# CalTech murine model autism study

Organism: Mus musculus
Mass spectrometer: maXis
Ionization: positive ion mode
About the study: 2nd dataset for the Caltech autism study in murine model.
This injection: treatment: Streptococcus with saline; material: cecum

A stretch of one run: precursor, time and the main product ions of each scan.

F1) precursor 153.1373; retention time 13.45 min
153.138 100
153.114 10
153.078 10
152.121 6
151.923 5

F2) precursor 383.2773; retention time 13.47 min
383.277 100
147.117 22
338.340 22
148.044 14
215.188 13
201.122 12
95.087 10
87.048 9
221.094 9
322.312 9
335.109 9
340.293 9
225.906 9
327.142 9
107.966 8
254.211 8
178.163 7
247.164 7

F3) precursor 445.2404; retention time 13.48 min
445.243 100
443.320 26
283.147 15
399.239 14
341.197 9
411.991 8
390.256 8
404.982 8
171.041 7
176.989 6
443.089 6
204.106 6
243.094 6
306.914 6
435.269 6
135.123 5
229.140 5
147.115 5
189.167 5
190.169 5
357.195 5
443.128 5
413.198 4
429.356 4
165.092 4
387.268 4
419.961 4
150.105 4
253.068 4
361.221 4
442.430 4
155.014 4
169.031 4
400.220 4
408.062 3
144.994 3

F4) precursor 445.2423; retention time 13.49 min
445.242 100
443.325 24
399.239 11
443.266 9
441.950 7
187.034 7
139.076 5
299.144 5
338.132 5
341.198 5
115.965 5
137.131 5
187.004 5
203.104 5
263.009 5
389.178 5
397.232 5
135.007 4
100.088 4
121.063 4
400.215 4
180.976 4
427.349 4
415.437 3
442.363 3
279.837 3
89.061 3
443.390 3

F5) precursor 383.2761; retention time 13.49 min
383.280 100
338.344 21
365.218 14
303.703 14
381.257 12
360.150 10
169.031 10
381.198 9
95.086 9
341.225 8
161.133 8
136.119 8
121.101 7
341.193 7
380.987 7
228.162 6
249.109 6
327.149 6
350.235 6
247.247 6
85.105 5

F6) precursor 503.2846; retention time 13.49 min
503.279 100
501.328 16
501.386 15
457.275 10
458.278 9
173.008 7
175.134 7
262.138 7
321.268 7
331.177 6
388.314 6
411.293 6
140.984 6
205.053 6
209.015 6
238.136 6
280.249 6
483.258 6
230.124 5
231.214 5
470.315 5
285.871 5
403.017 5
407.220 5
500.435 5
219.013 5
411.321 5
501.023 5
313.259 4
501.440 4
369.222 4
501.109 4
399.244 3
484.328 3

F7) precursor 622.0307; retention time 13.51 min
619.364 100
622.030 84
620.366 40
573.352 15
216.140 15
87.046 14
274.931 11
539.342 10
589.512 10
618.466 9
515.320 8
619.186 8
598.978 8
574.362 8
382.299 7
619.500 7
393.979 7
574.416 7
310.144 6
587.534 6
238.112 6
327.186 6
363.305 6
620.463 6
229.146 6
217.158 6
590.468 6
201.154 5
259.156 5
475.285 5
522.154 5
187.101 5
229.928 5
603.516 5
183.956 5
327.968 5

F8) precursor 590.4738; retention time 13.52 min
590.471 100
587.550 25
588.549 10
588.466 7
588.352 7
587.437 6
294.112 6
495.555 6
267.107 5
348.252 5
267.125 4
111.995 4
188.110 4
574.425 4
327.333 4
419.251 4
548.400 4
308.132 4
578.464 4
226.082 3
162.070 3
506.751 3
157.123 3
278.118 3
588.891 3
134.970 3
202.126 3
306.239 3
311.316 3
334.317 3
365.199 3
552.461 3
575.423 3
86.100 2
265.070 2
385.204 2

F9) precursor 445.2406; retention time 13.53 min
445.242 100
443.326 34
81.071 18
237.233 15
123.111 15
193.027 14
281.070 14
375.250 12
434.290 12
167.012 10
399.221 10
185.009 9
252.130 9
235.128 8
121.073 8
164.987 8
79.049 7
306.239 7
399.177 7
107.966 7
378.966 7
109.099 7
257.110 7
403.670 7
179.039 6
273.221 6
439.873 6
212.097 6
311.155 6
210.049 5
373.135 5
264.237 4
362.279 4
409.321 4

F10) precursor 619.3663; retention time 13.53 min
619.368 100
117.091 14
574.363 12
478.004 11
617.393 11
616.578 9
517.798 9
617.604 9
562.920 9
573.345 8
572.414 8
478.396 8
605.306 8
337.160 7
581.387 7
617.568 7
257.164 6
573.379 6
87.045 6
246.883 6
246.912 6
473.983 6
521.439 6
526.337 6
533.319 6
575.477 6
281.212 6
309.952 6
483.284 6
238.974 6
528.338 6
131.089 5
233.167 5
329.951 5
584.871 5
597.727 5

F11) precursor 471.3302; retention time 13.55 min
471.327 100
468.483 14
468.380 8
272.292 7
244.260 7
469.220 6
115.966 6
469.302 5
304.026 5
303.227 4
425.973 4
431.013 4
469.480 4
217.099 4
245.257 4
468.446 4
413.378 4
142.974 4
469.262 4
205.128 3
402.269 3
413.420 3
428.943 3
465.289 3
203.181 3
331.179 3
468.316 3

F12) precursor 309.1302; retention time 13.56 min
309.128 100
270.114 14
113.060 12
270.276 10
284.999 10
135.041 10
273.135 10
185.048 8
227.090 5
228.022 5
307.186 5
307.229 5
234.073 5

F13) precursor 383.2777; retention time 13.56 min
383.275 100
364.241 9
87.044 8
358.189 6
381.294 6
339.336 6
381.261 6
219.213 6
190.904 5
81.070 5
151.145 5
338.752 5
381.142 5
102.072 5
163.130 5
174.823 4
381.347 4
160.991 4
338.347 4
291.102 3
82.948 3

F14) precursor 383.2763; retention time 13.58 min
383.279 100
333.188 12
338.350 11
149.130 10
147.115 10
348.732 10
121.104 9
281.141 8
344.729 8
381.275 8
381.327 7
97.070 7
331.902 7
161.135 7
341.205 7
366.222 7
117.963 6
381.687 6
365.298 6
288.802 5
300.961 5
324.144 5
253.119 4

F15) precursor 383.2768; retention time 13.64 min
383.277 100
338.331 12
381.250 7
361.743 7
145.098 5
267.123 5
203.122 5
369.275 5
340.863 5
227.956 5
362.980 4
365.319 4
257.141 4
200.031 4
381.110 3
210.988 3
288.166 3
339.338 3
341.158 3
378.984 2

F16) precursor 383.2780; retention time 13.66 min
383.283 100
235.000 12
200.015 12
273.183 10
339.206 10
214.019 9
210.994 9
125.025 8
327.143 7
339.173 7
333.975 7
338.351 7
381.129 5
267.104 4
381.263 4

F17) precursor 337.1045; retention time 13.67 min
337.106 100
167.110 23
335.185 18
335.224 14
145.999 11
125.015 10
335.312 10
321.204 8
81.070 7
158.989 7
173.047 7

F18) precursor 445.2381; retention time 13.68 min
445.240 100
443.326 21
399.239 13
109.098 8
95.088 7
165.094 6
177.118 6
190.999 6
397.229 6
174.988 6
370.745 5
430.096 5
140.067 5
231.078 5
363.245 5
307.293 4
205.113 4
341.195 4
101.061 4
110.066 4
402.310 3
428.360 3
110.921 3
331.156 3
443.227 3

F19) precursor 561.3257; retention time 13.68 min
559.380 100
561.325 66
559.515 47
282.280 23
310.316 13
281.244 6
558.453 6
559.297 6
515.323 6
519.353 6
558.676 6
210.092 5
180.111 5
279.171 5
540.473 5
327.333 5
390.342 5
263.163 4
263.227 4
264.010 4
547.413 4
554.771 4
311.315 4
295.289 4
299.307 4
163.146 4
520.321 4
306.292 4
519.306 4
558.518 4
151.150 3
300.291 3
548.411 3
279.242 3
523.096 3
546.556 3

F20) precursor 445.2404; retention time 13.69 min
445.242 100
443.335 23
399.244 19
443.292 15
213.095 9
443.185 9
211.206 8
400.237 7
195.096 7
399.203 6
87.039 5
401.253 5
401.200 5
407.221 5
241.110 5
387.188 5
387.271 5
427.352 5
313.277 5
244.005 4
442.350 4
291.154 4
375.121 4
406.660 4
421.981 4
399.184 4
443.542 3
94.984 3

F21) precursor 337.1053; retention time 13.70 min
337.107 100
319.280 23
137.057 15
335.180 15
125.022 14
307.094 14
211.042 13
296.297 12
133.091 11
275.191 11
223.070 8
180.107 8
207.203 8
275.278 8
335.124 6

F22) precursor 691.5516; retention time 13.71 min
691.550 100
689.438 13
667.794 6
117.091 5
353.264 4
688.518 4
305.149 3
115.035 3
233.172 3
668.462 3
532.367 3
341.225 3
276.840 2
410.015 2
353.232 2
670.957 2
175.146 2
380.746 2
465.351 2
645.044 2
387.215 2
433.266 2
633.785 2
509.522 2
689.667 2
283.293 2
689.564 2
273.190 2
596.398 2
619.439 2
283.204 2
231.136 2
468.699 2
282.277 2
667.449 2

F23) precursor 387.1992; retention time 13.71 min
387.200 100
385.253 35
385.221 11
341.199 8
358.375 7
111.081 6
385.016 6
213.095 6
87.047 4
283.151 4
185.893 4
208.949 4
215.056 4
175.063 3
219.055 3

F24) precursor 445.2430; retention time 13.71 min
445.241 100
443.336 20
443.298 17
399.247 11
429.223 7
341.190 7
139.079 6
207.065 6
165.088 5
238.124 5
441.720 5
201.052 5
402.075 5
337.155 5
405.290 4
194.995 4
208.960 4
349.173 4
354.225 4
443.452 4
427.362 4
419.967 3
342.190 3
235.832 2
442.894 2

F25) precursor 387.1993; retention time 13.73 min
387.194 100
385.261 39
341.190 18
213.117 11
197.141 9
168.079 8
254.205 7
115.965 7
150.135 7
385.176 7
239.092 6
342.210 6
93.073 5
372.291 5
283.153 5
383.125 5

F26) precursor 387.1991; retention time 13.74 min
387.201 100
385.220 14
385.257 13
220.761 7
137.130 6
191.038 6
341.211 6
234.179 6
90.057 5
259.174 5
327.735 5
169.148 5
213.077 5
216.925 4
287.105 4
329.070 4
369.229 4
151.148 4
367.016 4
367.113 4
173.005 3
384.992 3
339.210 3
339.339 3
286.794 3
382.845 2

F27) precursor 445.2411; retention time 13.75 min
445.241 100
443.335 10
443.294 8
443.253 6
399.233 6
220.061 3
264.247 3
358.188 3
263.254 3
402.956 3
127.034 3
149.126 3
165.112 3
181.089 3
168.053 2
181.055 2
277.017 2
376.234 2
429.358 2
207.036 2
219.000 2
283.145 1
383.141 1
401.077 1

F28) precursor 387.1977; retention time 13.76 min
387.201 100
385.249 30
385.296 18
341.201 11
135.110 9
384.983 7
85.102 7
226.224 5
342.199 5
342.300 5
359.207 5
385.167 5
117.051 4
295.274 4
385.406 4
284.154 4
221.012 3
301.288 3
344.312 3
341.166 3

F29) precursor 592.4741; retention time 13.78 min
592.473 100
576.435 16
590.467 9
202.121 9
577.438 8
532.412 6
188.105 5
578.455 5
548.409 5
178.120 4
589.358 4
218.148 3
589.567 3
589.723 3
588.896 3
550.425 3
572.574 3
327.333 3
552.433 3
80.950 2
281.151 2
590.401 2
504.911 2
287.742 2
543.720 2
549.416 2
254.290 2
282.277 2
195.991 2
286.010 2
367.199 2
449.292 2
550.396 2
589.223 2
264.127 2
589.880 2

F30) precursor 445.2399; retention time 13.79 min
445.243 100
399.238 20
443.333 12
195.070 10
137.964 8
166.100 7
318.711 7
442.347 6
134.941 6
165.096 6
221.134 6
311.719 5
404.979 5
83.087 5
281.226 5
443.303 5
170.989 4
204.008 4
319.233 4
401.241 4
157.012 4
299.146 4
309.207 4
149.048 4
175.024 4
313.271 4
331.178 4
341.143 4
223.100 3
278.140 3
